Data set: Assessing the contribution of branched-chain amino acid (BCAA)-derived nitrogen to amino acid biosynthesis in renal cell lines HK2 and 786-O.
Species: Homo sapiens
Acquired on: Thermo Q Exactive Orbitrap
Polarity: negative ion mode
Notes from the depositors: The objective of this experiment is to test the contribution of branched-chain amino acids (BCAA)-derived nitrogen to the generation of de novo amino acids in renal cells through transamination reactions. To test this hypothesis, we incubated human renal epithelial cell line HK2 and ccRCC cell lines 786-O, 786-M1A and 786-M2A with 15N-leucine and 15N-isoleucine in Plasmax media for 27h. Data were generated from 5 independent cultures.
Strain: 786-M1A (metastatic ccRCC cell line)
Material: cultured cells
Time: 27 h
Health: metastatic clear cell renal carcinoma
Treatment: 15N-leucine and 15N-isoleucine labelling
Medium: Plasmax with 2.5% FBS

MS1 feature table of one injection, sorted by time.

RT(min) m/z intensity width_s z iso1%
20.99 142.051 5.5e4 35 - -
21.01 80.917 2.1e5 17 - -
21.01 130.051 7.5e4 107 - -
21.03 115.040 2.2e5 34 - -
21.03 101.024 1.8e5 166 - -
21.03 76.970 1.7e5 5 - -
21.05 146.966 5.0e5 18 - -
21.12 272.883 1.7e5 52 - -
21.14 121.029 5.3e5 9 - -
21.18 76.970 1.7e5 14 - -
21.18 219.208 4.8e4 12 - -
21.21 118.918 6.2e4 11 - -
21.23 95.980 2.9e5 55 - -
21.27 125.900 2.4e5 30 - -
21.27 140.919 1.9e5 108 - -
21.29 78.919 2.4e5 39 - -
21.33 235.121 1.1e5 20 - -
21.36 142.917 2.0e5 99 - -
21.36 355.187 5.5e4 18 - -
21.38 121.029 5.8e5 13 - -
21.38 286.238 5.3e4 15 - -
21.40 129.092 5.1e5 51 - -
21.40 84.009 4.7e5 17 - -
21.42 165.894 5.7e4 90 - -
21.47 80.917 2.9e5 36 - -
21.53 120.972 2.4e5 39 - -
21.53 76.970 1.8e5 12 - -
21.55 115.003 7.4e4 86 - -
21.59 167.851 5.7e5 31 - -
21.59 107.934 5.4e5 30 - -
21.59 125.900 2.8e5 22 - -
21.61 121.029 5.6e5 14 - -
21.64 169.849 7.7e5 218 - -
21.64 118.918 7.2e4 7 - -
21.66 76.970 1.7e5 8 - -
21.75 337.906 5.8e4 31 - -
21.77 94.993 7.7e5 21 - -
21.77 84.009 5.0e5 22 - -
21.77 205.159 2.6e5 29 1 19
21.81 125.900 2.5e5 8 - -
21.86 76.970 1.7e5 8 - -
21.92 121.029 5.8e5 10 - -
21.92 171.969 6.6e4 61 - -
21.94 95.980 2.3e5 17 - -
21.94 145.123 1.8e5 77 - -
21.96 116.928 6.0e5 17 - -
21.96 107.934 5.9e5 188 - -
21.96 96.970 4.3e5 9 - -
21.96 78.919 1.8e5 81 - -
21.96 76.970 1.6e5 36 - -
21.99 84.009 5.2e5 20 - -
21.99 80.917 2.3e5 16 - -
22.05 101.981 1.5e5 82 - -
22.16 93.001 2.3e5 100 - -
22.18 121.029 5.8e5 5 - -
22.25 84.009 5.1e5 9 - -
22.29 118.918 1.2e5 12 - -
22.33 80.917 2.0e5 14 - -
22.35 123.902 7.8e5 130 - -
22.35 84.009 5.0e5 7 - -
22.35 95.980 2.5e5 26 - -
22.38 144.975 5.5e5 118 - -
22.42 129.092 5.4e5 102 - -
22.46 450.842 5.2e4 78 - -
22.48 146.966 5.5e5 10 - -
22.53 361.864 5.6e4 56 - -
22.66 84.009 5.3e5 18 - -
22.66 80.917 1.6e5 10 - -
22.68 606.779 4.9e4 96 - -
22.72 121.029 5.8e5 17 - -
22.72 115.003 7.4e4 18 - -
22.78 76.970 1.4e5 18 - -
22.83 80.012 1.9e5 43 - -
22.83 397.859 7.2e4 164 - -
22.85 138.019 4.7e5 126 - -
22.87 84.009 4.8e5 13 - -
22.87 94.993 3.0e5 19 - -
22.87 125.900 2.9e5 76 - -
22.87 115.040 1.7e5 25 - -
22.87 80.917 1.6e5 28 - -
22.89 341.868 5.5e4 147 - -
22.93 76.970 1.6e5 23 - -
23.00 84.009 4.5e5 8 - -
23.00 447.833 4.9e4 82 - -
23.11 121.029 5.5e5 13 - -
23.11 417.855 6.6e4 96 - -
23.13 84.009 4.9e5 9 - -
23.13 94.992 2.3e5 8 - -
23.15 80.012 1.8e5 12 - -
23.22 125.900 2.4e5 20 - -
23.22 118.918 9.3e4 5 - -
23.30 138.019 4.8e5 27 - -
23.32 146.966 7.2e5 38 - -
23.37 121.029 5.5e5 6 - -
23.43 154.947 4.5e5 154 - -
23.45 123.902 7.3e5 16 - -
23.45 121.029 5.6e5 10 - -
23.45 78.919 1.2e5 10 - -
23.48 80.012 1.7e5 21 - -
23.48 118.918 5.8e4 8 - -
23.54 76.970 1.5e5 5 - -
23.56 138.019 4.9e5 31 - -
23.56 96.009 1.7e5 180 - -
23.56 102.064 1.5e5 174 - -
23.60 146.966 5.8e5 6 - -
23.60 125.900 2.3e5 10 - -
23.62 84.009 5.0e5 9 - -
23.62 95.980 2.3e5 32 - -
23.67 78.919 1.4e5 43 - -
23.69 146.966 6.8e5 5 - -
23.71 76.970 1.6e5 10 - -
23.71 118.918 5.4e4 7 - -
23.73 84.009 4.9e5 13 - -
23.73 125.900 2.4e5 8 - -
23.78 114.936 2.3e5 168 - -
23.82 94.992 1.4e5 8 - -
23.88 121.029 5.9e5 27 - -
23.88 118.918 5.7e4 5 - -
23.97 121.029 5.8e5 30 - -
23.97 80.012 1.8e5 40 - -
23.97 93.001 1.8e5 32 - -
23.99 94.993 1.6e5 23 - -
23.99 96.009 1.5e5 23 - -
24.06 135.971 1.0e5 105 - -
24.12 146.966 7.0e5 34 - -
24.12 84.009 4.5e5 5 - -
24.16 129.092 5.3e5 29 - -
24.21 94.993 1.2e5 17 - -
24.23 114.936 2.1e5 8 - -
24.29 84.009 5.0e5 21 - -
24.29 85.029 2.5e5 180 - -
24.29 95.980 2.1e5 17 - -
24.32 123.902 7.2e5 27 - -
24.36 76.970 1.6e5 22 - -
24.38 129.092 5.3e5 22 - -
24.42 94.993 1.3e5 34 - -
24.51 102.064 1.6e5 21 - -
24.53 121.029 5.6e5 15 - -
24.62 84.009 4.6e5 14 - -
24.62 125.900 2.7e5 54 - -
24.62 114.936 2.3e5 27 - -
24.62 95.980 2.1e5 34 - -
24.62 76.970 1.4e5 5 - -
24.72 76.970 1.5e5 5 - -
24.79 121.029 5.6e5 18 - -
24.79 125.900 2.5e5 10 - -
24.79 80.917 1.3e5 16 - -
